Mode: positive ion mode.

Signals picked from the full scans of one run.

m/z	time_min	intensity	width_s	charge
108.523	9.25	1.7e1	23	-
127.048	9.25	1.2e1	4	-
268.147	9.25	1.0e1	9	-
109.980	9.25	9.1e0	5	-
101.082	9.27	1.1e1	19	-
295.901	9.28	8.0e0	10	-
130.976	9.30	1.8e1	15	-
112.965	9.30	1.7e1	7	-
159.976	9.34	1.5e1	4	-
155.982	9.34	6.1e0	11	-
239.907	9.34	5.1e0	10	-
256.868	9.35	3.6e0	8	-
112.968	9.37	1.7e1	4	-
124.965	9.37	9.6e0	18	-
106.915	9.37	9.1e0	14	-
158.011	9.39	1.2e1	8	-
155.976	9.40	8.1e0	11	-
179.080	9.40	7.1e0	23	-
100.406	9.40	6.1e0	11	-
482.860	9.40	6.1e0	7	-
157.002	9.42	1.1e1	14	-
165.994	9.42	7.1e0	10	-
199.185	9.42	6.3e0	6	-
296.899	9.42	6.1e0	9	-
118.974	9.44	1.0e1	7	-
186.936	9.44	7.9e0	7	-
211.441	9.44	6.1e0	5	-
108.521	9.45	1.3e1	10	-
171.156	9.45	6.1e0	12	-
174.974	9.45	6.1e0	9	-
147.955	9.47	1.8e1	10	-
135.980	9.47	1.2e1	4	-
111.532	9.47	1.2e1	9	-
288.309	9.51	1.9e1	7	-
313.921	9.51	1.2e1	18	-
117.940	9.51	9.4e0	15	-
241.902	9.52	1.6e1	10	-
126.975	9.52	1.3e1	15	-
158.016	9.52	1.2e1	14	-
109.520	9.52	5.1e0	11	-
183.938	9.54	1.1e1	8	-
133.940	9.54	6.5e0	5	-
114.976	9.57	2.0e1	6	-
245.897	9.57	1.2e1	15	-
101.077	9.59	1.1e1	9	-
244.903	9.59	6.4e0	7	-
143.003	9.61	1.4e1	16	-
102.015	9.61	9.6e0	17	-
211.446	9.61	8.1e0	5	-
116.983	9.62	1.0e1	15	-
116.963	9.62	8.3e0	9	-
179.002	9.64	1.5e1	22	-
153.966	9.64	1.1e1	5	-
176.965	9.64	7.1e0	12	-
181.939	9.66	1.5e1	9	-
291.917	9.66	1.3e1	4	-
112.965	9.68	1.7e1	10	-
135.982	9.68	1.7e1	10	-
102.514	9.68	1.3e1	12	-
266.904	9.68	9.1e0	7	-
106.917	9.68	8.1e0	8	-
184.939	9.71	1.7e1	10	-
128.960	9.71	1.6e1	18	-
224.005	9.71	1.1e1	24	-
304.869	9.71	7.4e0	12	-
118.976	9.73	1.1e1	9	-
114.975	9.74	1.8e1	9	-
100.969	9.74	1.5e1	8	-
112.525	9.76	9.1e0	9	-
113.022	9.76	8.1e0	22	-
250.878	9.76	8.1e0	9	-
286.929	9.76	6.1e0	4	-
112.969	9.78	1.8e1	8	-
102.516	9.78	1.3e1	9	-
306.905	9.78	1.0e1	10	-
159.976	9.78	9.1e0	7	-
189.940	9.79	1.5e1	14	-
245.893	9.79	1.5e1	9	-
109.974	9.79	1.2e1	18	-
297.097	9.79	1.2e1	8	-
211.443	9.79	5.1e0	9	-
202.436	9.81	6.1e0	15	-
110.021	9.81	3.0e0	11	-
130.974	9.85	1.5e1	15	-
146.961	9.85	6.1e0	7	-
110.988	9.85	6.1e0	13	-
183.935	9.86	1.2e1	18	-
179.083	9.86	1.1e1	7	-
100.064	9.86	7.1e0	12	-
100.570	9.88	4.1e0	7	-
100.965	9.90	2.0e1	44	-
149.038	9.90	8.1e0	8	-
109.520	9.90	7.8e0	14	-
153.141	9.91	1.2e1	6	-
258.919	9.91	8.8e0	9	-
191.188	9.91	7.1e0	6	-
111.527	9.93	1.3e1	8	-
110.982	9.93	1.1e1	26	-
108.914	9.93	6.1e0	18	-
209.206	9.95	1.4e1	7	-
106.913	9.95	6.1e0	18	-
143.000	9.97	1.9e1	6	-
181.937	9.97	1.4e1	8	-
301.869	9.97	6.1e0	14	-
267.915	9.98	1.1e1	11	-
176.969	9.98	1.0e1	11	-
303.917	9.98	5.1e0	7	-
114.976	10.00	1.7e1	9	-
100.968	10.00	1.6e1	6	-
108.523	10.00	1.3e1	21	-
189.941	10.00	1.3e1	10	-
124.968	10.00	1.1e1	11	-
153.970	10.02	1.8e1	8	-
118.967	10.02	8.1e0	7	-
111.127	10.02	5.1e0	9	-
112.970	10.03	1.6e1	9	-
326.862	10.03	4.1e0	6	-
147.951	10.05	1.9e1	6	-
149.948	10.05	1.8e1	13	-
391.309	10.05	1.2e1	7	-
119.964	10.05	1.2e1	7	-
102.516	10.05	1.1e1	8	-
298.106	10.05	4.8e0	9	-
281.874	10.05	4.1e0	8	-
109.977	10.07	1.6e1	5	-
158.010	10.07	9.1e0	15	-
161.983	10.10	8.1e0	11	-
391.302	10.12	1.7e1	9	-
128.963	10.12	1.5e1	9	-
281.066	10.12	9.1e0	7	-
306.905	10.12	8.4e0	7	-
298.875	10.12	8.1e0	8	-
165.995	10.14	6.8e0	15	-
244.904	10.15	9.1e0	14	-
118.972	10.15	9.1e0	7	-
159.976	10.19	1.0e1	5	-
143.001	10.24	1.6e1	8	-
224.002	10.24	7.7e0	13	-
116.977	10.25	1.5e1	9	-
111.981	10.25	7.1e0	5	-
186.931	10.27	1.4e1	15	-
109.974	10.27	8.1e0	9	-
282.255	10.27	5.1e0	6	-
107.094	10.29	1.0e1	6	-
210.206	10.29	6.9e0	8	-
252.881	10.29	6.1e0	12	-
392.312	10.29	6.1e0	9	-
136.126	10.29	5.1e0	9	-
101.078	10.31	1.6e1	24	-
111.123	10.31	1.2e1	22	-
124.970	10.31	1.1e1	27	-
121.110	10.31	9.1e0	17	-
144.974	10.31	9.1e0	8	-
102.017	10.31	8.1e0	9	-
295.905	10.31	6.1e0	6	-
298.258	10.31	6.1e0	11	-
100.358	10.31	5.1e0	10	-
199.185	10.32	9.1e0	10	-
149.138	10.32	8.1e0	8	-
149.034	10.32	6.4e0	11	-
155.015	10.32	5.2e0	14	-
100.077	10.32	3.0e0	6	-
108.914	10.34	6.1e0	8	-
153.139	10.36	1.5e1	28	-
119.967	10.36	1.4e1	19	-
106.914	10.36	8.1e0	13	-
196.006	10.36	4.1e0	6	-
123.122	10.37	4.1e0	9	-
102.513	10.39	1.6e1	31	-
149.942	10.39	1.5e1	17	-
158.017	10.39	1.3e1	6	-
118.974	10.39	8.9e0	15	-
126.970	10.39	5.8e0	8	-
143.002	10.41	2.0e1	5	-
241.900	10.41	1.9e1	9	-
151.104	10.41	1.1e1	9	-
381.279	10.41	6.1e0	7	-
128.041	10.42	8.1e0	10	-
188.987	10.42	7.1e0	8	-
281.074	10.44	1.1e1	9	-
259.916	10.44	5.1e0	8	-
116.981	10.46	8.1e0	9	-
100.179	10.46	5.1e0	8	-
135.942	10.46	4.8e0	7	-
113.027	10.48	1.1e1	7	-
110.984	10.48	1.0e1	9	-
211.445	10.48	6.1e0	8	-
105.970	10.48	4.1e0	8	-
153.970	10.49	1.6e1	7	-
149.938	10.49	8.1e0	6	-
181.134	10.54	1.9e1	7	-
354.305	10.54	1.4e1	14	-
111.985	10.54	8.1e0	8	-
128.039	10.54	7.1e0	4	-
128.960	10.56	1.7e1	12	-
100.121	10.56	5.1e0	8	-
179.006	10.58	1.3e1	11	-
100.476	10.58	8.7e0	7	-
112.527	10.58	8.1e0	10	-
391.302	10.61	1.0e1	7	-
